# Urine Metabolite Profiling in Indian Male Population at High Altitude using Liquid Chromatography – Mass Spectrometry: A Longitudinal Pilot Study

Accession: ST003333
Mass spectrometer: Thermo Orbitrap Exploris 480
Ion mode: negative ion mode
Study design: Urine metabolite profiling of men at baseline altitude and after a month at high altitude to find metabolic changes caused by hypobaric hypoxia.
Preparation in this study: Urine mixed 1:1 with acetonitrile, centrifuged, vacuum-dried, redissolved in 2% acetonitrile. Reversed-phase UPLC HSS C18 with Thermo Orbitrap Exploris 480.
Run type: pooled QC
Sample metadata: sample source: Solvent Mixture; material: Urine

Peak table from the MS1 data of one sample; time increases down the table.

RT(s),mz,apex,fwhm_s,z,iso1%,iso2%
442,697.2685,3.0e6,5,-,-,-
443,113.0242,1.8e7,17,-,-,-
443,731.3107,1.3e7,4,-,-,-
443,443.1906,1.1e7,13,1,21,-
443,441.1384,9.6e6,6,1,25,-
443,167.1071,9.1e6,5,-,-,-
443,279.1226,7.5e6,7,-,-,-
443,349.2005,6.8e6,5,-,-,-
443,757.3264,6.6e6,5,1,46,-
443,673.3055,5.9e6,9,-,-,-
443,755.3468,5.7e6,8,-,-,-
443,379.1148,5.7e6,5,-,-,-
443,337.1644,4.7e6,9,-,-,-
443,340.0846,4.7e6,7,-,-,-
443,265.1435,4.6e6,7,-,-,-
443,773.3572,4.3e6,8,-,-,-
443,759.3421,4.1e6,12,-,-,-
443,749.3934,2.9e6,4,-,-,-
443,663.3220,2.6e6,4,-,-,-
443,381.1904,2.5e6,28,-,-,-
443,317.1957,2.3e6,13,-,-,-
444,442.1885,1.4e7,5,-,-,-
444,711.2842,1.2e7,5,-,-,-
444,485.2373,1.1e7,8,-,-,-
444,529.2637,9.3e6,6,1,22,-
444,366.1000,8.9e6,7,-,-,-
444,660.2668,7.6e6,4,-,-,-
444,515.2843,6.3e6,11,-,-,-
444,546.2896,6.0e6,5,-,-,-
444,477.2321,6.0e6,6,-,-,-
444,641.3517,4.0e6,6,-,-,-
444,759.3780,3.6e6,12,-,-,-
444,429.1384,3.3e6,4,-,-,-
444,719.3472,3.1e6,7,-,-,-
444,499.2529,2.9e6,29,-,-,-
444,697.3046,2.4e6,8,-,-,-
444,379.2109,2.3e6,17,-,-,-
445,553.2269,1.6e7,5,1,26,-
445,467.2631,1.4e7,5,1,26,-
445,567.3153,1.2e7,4,1,26,-
445,497.2736,1.2e7,6,1,33,-
445,663.3575,9.5e6,4,-,-,-
445,327.1801,9.3e6,9,-,-,-
445,181.1227,5.4e6,13,-,-,-
445,811.4096,5.3e6,3,-,-,-
445,367.1509,4.4e6,3,-,-,-
445,699.3210,4.0e6,7,-,-,-
445,356.1159,3.4e6,6,-,-,-
446,624.3365,2.0e7,5,1,34,-
446,385.1673,2.0e7,8,-,-,-
446,350.1627,1.5e7,6,-,-,-
446,353.1226,9.0e6,12,1,26,-
446,739.3517,4.7e6,5,1,45,-
446,675.3569,4.4e6,7,-,-,-
446,272.1279,4.3e6,5,-,-,-
446,293.0478,2.5e6,7,-,-,-
446,743.3825,2.3e6,9,-,-,-
447,513.2684,1.3e7,6,1,39,-
447,455.1904,6.7e6,8,1,28,-
447,497.2009,6.6e6,5,-,-,-
447,319.1208,6.6e6,7,-,-,-
447,412.1782,5.5e6,7,-,-,-
447,224.1283,5.4e6,6,-,-,-
447,941.4711,3.9e6,3,-,-,-
447,426.1575,3.3e6,6,-,-,-
447,865.3834,3.2e6,4,-,-,-
448,195.8100,1.6e7,9,-,-,-
448,333.1542,1.6e7,6,-,-,-
448,283.1176,1.5e7,3,-,-,-
448,317.1593,1.3e7,6,-,-,-
448,155.1072,8.9e6,4,-,-,-
448,237.1122,7.6e6,5,-,-,-
448,464.2999,5.3e6,4,-,-,-
448,423.1465,4.3e6,5,-,-,-
448,226.3910,4.0e6,9,-,-,-
448,397.1852,2.7e6,5,-,-,-
448,687.3571,2.7e6,9,-,-,-
449,377.1801,1.3e7,4,-,-,-
449,391.1957,1.3e7,5,-,-,-
449,183.1019,1.0e7,5,-,-,-
449,402.1939,7.3e6,6,-,-,-
449,329.1957,6.7e6,7,-,-,-
449,432.1938,6.1e6,17,-,-,-
449,318.1368,5.6e6,6,-,-,-
449,648.3021,5.2e6,7,-,-,-
449,566.3309,4.9e6,3,-,-,-
449,365.1589,4.1e6,12,-,-,-
449,483.2214,4.0e6,8,-,-,-
449,329.2321,3.0e6,4,-,-,-
449,711.3207,2.9e6,7,-,-,-
449,376.1783,2.8e6,10,-,-,-
449,363.2010,2.6e6,20,-,-,-
449,131.0346,2.5e6,175,-,-,-
449,432.2302,2.3e6,12,-,-,-
450,273.0757,1.4e7,5,-,-,-
450,509.2370,1.3e7,4,-,-,-
450,357.2631,1.1e7,4,-,-,-
450,355.1747,9.4e6,10,1,20,-
450,300.1804,9.1e6,3,-,-,-
450,517.2997,8.8e6,7,1,22,-
450,321.1807,8.3e6,6,-,-,-
450,689.3367,7.9e6,4,-,-,-
450,304.1576,7.0e6,5,-,-,-
450,475.2165,6.4e6,5,-,-,-
450,331.2114,6.0e6,3,-,-,-
450,327.0895,5.9e6,7,-,-,-
450,430.2063,5.9e6,4,-,-,-
450,169.1227,5.8e6,5,-,-,-
450,257.1384,5.6e6,7,-,-,-
450,677.3361,5.5e6,5,-,-,-
450,611.3410,5.5e6,4,-,-,-
450,757.3624,4.8e6,5,-,-,-
450,273.1332,4.8e6,4,-,-,-
450,362.1628,3.8e6,14,-,-,-
450,429.2475,2.4e6,33,-,-,-
451,360.1835,9.4e6,4,-,-,-
451,257.1747,8.9e6,5,-,-,-
451,239.1279,8.2e6,7,-,-,-
451,351.1798,4.9e6,11,-,-,-
451,547.2738,4.5e6,6,-,-,-
451,287.1852,3.2e6,10,-,-,-
451,525.2319,2.8e6,18,-,-,-
451,471.2580,2.3e6,4,-,-,-
452,313.1103,1.7e7,6,1,14,-
452,215.1280,1.5e7,5,-,-,-
452,261.0427,1.3e7,8,-,-,-
452,526.2458,1.3e7,8,1,27,-
452,379.1205,9.2e6,16,-,-,-
452,419.2632,7.9e6,8,-,-,-
452,353.1590,7.0e6,18,-,-,-
452,927.4922,5.1e6,8,1,74,-
452,369.1723,4.7e6,9,-,-,-
452,275.0042,4.6e6,4,-,-,-
452,263.1278,3.5e6,7,-,-,-
452,891.4363,3.4e6,4,-,-,-
452,539.2839,3.4e6,11,-,-,-
452,881.4497,2.7e6,5,-,-,-
452,381.1363,2.5e6,4,-,-,-
453,861.3723,1.2e7,4,1,43,-
453,809.4298,7.8e6,5,1,54,-
453,267.1227,7.6e6,8,-,-,-
453,797.4295,7.1e6,5,-,-,-
453,365.1412,7.0e6,5,-,-,-
453,277.0198,7.0e6,5,-,-,-
453,565.2996,3.7e6,4,-,-,-
453,821.3934,2.7e6,7,-,-,-
453,493.2422,2.6e6,4,-,-,-
453,277.1069,2.5e6,8,-,-,-
453,931.4148,2.4e6,5,-,-,-
453,345.0634,2.4e6,7,-,-,-
454,883.4661,1.2e7,5,1,47,13
454,297.1807,8.5e6,4,-,-,-
454,877.3672,7.8e6,4,1,43,-
454,744.2881,5.8e6,4,-,-,-
454,226.3886,5.8e6,7,-,-,-
454,101.0463,4.8e6,4,-,-,-
454,827.4046,4.7e6,7,-,-,-
454,372.1471,3.8e6,5,-,-,-
454,871.3565,3.8e6,4,-,-,-
454,464.2562,3.3e6,12,-,-,-
454,837.3876,2.8e6,9,-,-,-
455,384.1833,8.7e6,4,1,22,-
455,297.9338,7.8e6,5,-,-,-
455,893.4507,7.7e6,4,-,-,-
455,755.3467,7.4e6,4,1,46,-
455,899.4611,6.9e6,5,-,-,-
455,799.4457,5.3e6,5,-,-,-
455,103.5012,5.3e6,4,-,-,-
455,299.9307,4.3e6,6,-,-,-
455,214.1440,4.1e6,5,-,-,-
455,548.3055,3.7e6,4,-,-,-
455,766.3810,3.4e6,4,-,-,-
455,501.2685,3.2e6,7,-,-,-
455,953.5082,3.2e6,7,-,-,-
455,857.3784,3.1e6,4,-,-,-
455,421.1485,2.8e6,4,-,-,-
455,379.1745,2.7e6,13,-,-,-
456,287.1489,1.6e7,5,1,15,-
456,855.4349,8.9e6,4,-,-,-
456,879.4714,8.3e6,4,1,58,-
456,267.1591,6.8e6,4,-,-,-
456,811.4451,6.3e6,6,1,67,-
456,715.3158,5.5e6,8,-,-,-
456,789.3157,4.5e6,5,-,-,-
456,823.4452,3.5e6,4,-,-,-
456,537.1415,3.0e6,4,-,-,-
456,346.1675,2.6e6,11,-,-,-
457,162.0224,1.1e7,5,-,-,-
457,431.1363,8.6e6,6,-,-,-
457,394.1676,8.1e6,7,1,22,-
457,813.3153,6.7e6,7,1,31,-
457,353.1954,6.4e6,19,-,-,-
457,400.1781,4.2e6,4,-,-,-
457,739.3155,3.9e6,4,-,-,-
457,289.0376,3.8e6,4,-,-,-
457,449.2373,3.6e6,9,-,-,-
457,703.3520,2.8e6,6,-,-,-
457,426.1937,2.3e6,5,-,-,-
457,315.0896,2.3e6,9,-,-,-
458,607.3463,9.2e6,8,1,42,-
458,417.2476,5.9e6,7,-,-,-
458,298.1647,5.2e6,5,-,-,-
458,295.1173,3.7e6,7,-,-,-
458,715.3518,3.6e6,7,-,-,-
458,446.2094,3.2e6,12,-,-,-
458,783.3782,3.0e6,9,-,-,-
458,405.1303,2.6e6,5,-,-,-
458,327.2165,2.5e6,21,-,-,-
458,395.1153,2.3e6,56,-,-,-
459,183.1383,1.4e7,5,1,15,-
459,463.2530,1.2e7,10,-,-,-
459,355.2474,6.3e6,5,-,-,-
459,781.3626,6.2e6,5,-,-,-
459,367.1568,5.4e6,6,-,-,-
459,375.1467,5.3e6,6,-,-,-
459,621.3255,5.0e6,4,-,-,-
459,358.1678,4.8e6,6,-,-,-
459,339.1434,4.6e6,3,-,-,-
459,368.1520,3.7e6,5,-,-,-
459,455.1727,3.7e6,4,-,-,-
459,149.0966,3.2e6,6,-,-,-
459,377.2164,3.0e6,13,-,-,-
459,323.1963,3.0e6,5,-,-,-
459,209.1175,3.0e6,10,-,-,-
459,421.0580,2.9e6,5,-,-,-
459,355.1569,2.6e6,6,-,-,-
460,639.2457,1.8e7,4,1,31,-
460,819.3779,1.8e7,6,-,-,-
460,425.1800,1.5e7,6,-,-,-
460,311.1963,1.2e7,4,-,-,-
460,350.0688,1.1e7,6,-,-,-
460,448.3049,1.0e7,4,-,-,-
460,234.1125,9.6e6,4,-,-,-
460,215.1280,9.4e6,4,-,-,-
460,387.1643,8.9e6,4,-,-,-
460,779.3468,8.3e6,4,1,45,-
460,755.3828,6.7e6,4,1,46,-
460,251.0373,6.4e6,8,-,-,-
460,343.1383,6.4e6,5,-,-,-
460,433.2424,5.2e6,16,1,27,-
460,389.2164,2.7e6,16,-,-,-
461,445.2060,1.6e7,11,-,-,-
461,128.0350,1.6e7,57,-,-,-
461,285.1696,1.3e7,9,1,18,-
461,391.1746,8.7e6,5,-,-,-
461,257.1748,8.5e6,5,-,-,-
461,319.1750,8.2e6,4,-,-,-
461,343.2111,7.6e6,13,1,19,-
461,767.3832,6.8e6,5,-,-,-
461,349.2005,6.4e6,5,-,-,-
461,439.1955,5.9e6,5,-,-,-
461,266.0349,3.6e6,39,-,-,-
461,307.1175,2.8e6,5,-,-,-
462,827.4406,1.2e7,4,-,-,-
462,823.4096,1.1e7,5,1,53,24
462,427.1777,9.8e6,6,1,24,-
462,365.1954,8.2e6,9,1,21,-
462,493.2423,5.2e6,5,1,28,-
462,611.3774,4.2e6,4,-,-,-
462,381.1539,3.7e6,6,-,-,-
462,803.3830,3.6e6,4,-,-,-
462,449.1929,3.6e6,6,-,-,-
462,181.0710,2.9e6,98,-,-,-
462,643.2770,2.5e6,7,-,-,-
462,262.1438,2.4e6,6,-,-,-
462,347.1961,2.4e6,8,-,-,-
462,519.3152,2.3e6,10,-,-,-
462,330.5742,2.2e6,8,-,-,-
462,719.3292,2.2e6,7,-,-,-
463,446.2893,1.9e7,4,1,27,-
463,229.1435,1.5e7,8,1,11,-
463,347.1696,8.3e6,6,-,-,-
463,467.2630,6.1e6,5,-,-,-
463,771.4144,5.2e6,4,-,-,-
463,759.4141,4.6e6,5,-,-,-
463,515.2841,4.6e6,5,-,-,-
463,499.2892,4.4e6,6,-,-,-
463,299.1488,3.4e6,5,-,-,-
463,429.1666,3.3e6,5,-,-,-
463,785.3936,2.8e6,7,-,-,-
463,226.3908,2.7e6,9,-,-,-
464,447.2217,9.9e6,5,1,32,-
464,367.2110,9.6e6,10,-,-,-
464,364.1782,5.6e6,9,-,-,-
464,314.1961,4.8e6,6,-,-,-
464,355.2111,4.1e6,23,-,-,-
464,467.2265,3.7e6,13,-,-,-
464,751.3881,3.6e6,5,-,-,-
464,739.3884,3.1e6,4,-,-,-
465,297.1696,1.3e7,13,1,16,-
465,369.1902,1.0e7,12,1,21,18
465,273.1697,8.2e6,6,-,-,-
465,302.1419,7.7e6,6,-,-,-
465,332.1525,6.8e6,5,-,-,-
465,356.1522,5.1e6,6,-,-,-
465,433.2788,4.0e6,9,-,-,-
465,181.1227,3.1e6,9,-,-,-
465,765.3671,2.9e6,4,-,-,-
465,497.2371,2.7e6,9,-,-,-
466,119.0347,1.3e7,93,-,-,-
466,367.1746,1.1e7,4,-,-,-
466,162.0224,1.0e7,5,-,-,-
466,464.9710,9.7e6,4,-,-,-
466,462.9742,8.8e6,4,-,-,-
466,396.1833,7.1e6,6,-,-,-
466,236.0244,6.4e6,50,-,-,-
466,376.1782,4.9e6,7,-,-,-
466,169.1227,3.4e6,5,-,-,-
466,195.1382,2.9e6,5,-,-,-
466,466.9682,2.7e6,4,-,-,-
466,167.1071,2.7e6,6,-,-,-
467,128.0350,1.6e7,7,-,-,-
467,253.1435,9.8e6,22,-,-,-
467,299.1852,7.7e6,17,1,19,-
467,471.2217,6.8e6,21,-,-,-
467,371.2423,5.3e6,11,1,26,-
467,395.2422,3.2e6,32,-,-,-
467,340.2115,3.1e6,4,-,-,-
467,351.2162,3.0e6,18,-,-,-
467,979.5445,2.7e6,6,1,61,-
467,441.2839,2.6e6,23,-,-,-
467,782.3146,2.6e6,6,-,-,-
467,293.1053,2.5e6,9,-,-,-
467,501.2329,2.4e6,13,-,-,-
468,445.2425,1.4e7,15,-,-,-
468,211.0967,7.6e6,5,-,-,-
468,369.2267,7.4e6,19,-,-,-
468,325.2008,5.5e6,43,1,18,-
468,411.2371,3.6e6,25,-,-,-
468,259.1540,2.4e6,5,-,-,-
469,183.1383,1.7e7,5,-,-,-
469,407.2786,1.5e7,4,1,23,-
469,457.1885,1.2e7,4,-,-,-
469,395.1696,1.1e7,9,1,26,-
469,453.2840,1.1e7,4,-,-,-
469,443.2551,9.8e6,4,-,-,-
469,493.2787,8.0e6,5,1,30,-
469,327.1259,7.1e6,8,1,18,-
469,469.2420,6.2e6,17,1,32,-
469,380.1885,4.4e6,4,-,-,-
469,313.2008,3.9e6,17,-,-,-
469,381.1903,3.8e6,20,-,-,-
469,353.1591,3.3e6,7,-,-,-
469,379.2109,2.6e6,23,-,-,-
470,193.0862,1.1e7,4,-,-,-
470,359.1697,1.1e7,9,1,16,-
470,469.2247,1.0e7,14,1,26,-
470,397.2578,3.5e6,17,1,36,-
470,431.2632,2.5e6,20,-,-,-
470,413.2526,2.3e6,33,-,-,-
471,311.1852,1.6e7,6,1,21,-
471,119.0347,1.6e7,23,-,-,-
471,241.1435,1.5e7,6,1,10,-
471,183.1019,7.7e6,5,-,-,-
471,531.2795,3.7e6,8,1,29,-
471,501.2232,3.5e6,5,-,-,-
471,265.1433,3.4e6,7,-,-,-
471,285.1333,2.3e6,4,-,-,-
471,257.1384,2.3e6,4,-,-,-
472,263.0584,1.4e7,7,1,17,-
472,415.2143,7.0e6,9,1,26,-
472,300.1805,5.4e6,5,-,-,-
472,197.1539,4.6e6,7,-,-,-
472,265.1071,4.4e6,5,-,-,-
472,446.2459,3.8e6,12,-,-,-
472,228.1596,3.7e6,4,-,-,-
472,457.2424,3.5e6,17,-,-,-
473,252.1595,1.7e7,5,-,-,-
473,495.2579,1.7e7,5,1,29,-
473,441.2112,1.4e7,5,1,26,-
473,453.2112,1.1e7,4,1,27,-
473,347.1697,7.0e6,5,-,-,-
473,309.1696,7.0e6,11,1,18,-
473,313.1467,6.2e6,10,1,19,-
473,335.1852,4.9e6,5,-,-,-
473,337.2008,4.2e6,6,-,-,-
473,448.3051,4.0e6,4,-,-,-
473,211.1331,3.5e6,5,-,-,-
473,348.1260,3.4e6,4,-,-,-
473,459.2581,2.9e6,24,1,37,-
473,117.0190,2.8e6,97,-,-,-
473,391.2110,2.3e6,11,-,-,-
473,393.0998,2.3e6,30,-,-,-
474,243.1591,1.6e7,6,1,13,-
474,128.0350,1.6e7,5,-,-,-
474,763.3703,4.1e6,4,-,-,-
474,323.1851,3.9e6,37,-,-,-
474,550.2435,3.4e6,11,1,49,-
474,924.4748,2.8e6,5,-,-,-
475,791.4194,2.0e7,4,1,49,13
475,491.2842,1.5e7,4,-,-,-
475,431.1823,9.1e6,6,1,36,33
475,437.0530,7.5e6,6,1,24,-
475,209.1538,5.7e6,7,-,-,-
475,259.1904,5.0e6,4,-,-,-
475,385.1311,3.8e6,6,-,-,-
475,755.4196,3.6e6,6,1,41,-
475,767.4191,3.5e6,6,1,47,-
475,463.1931,3.2e6,8,-,-,-
475,743.4198,2.9e6,6,1,63,-
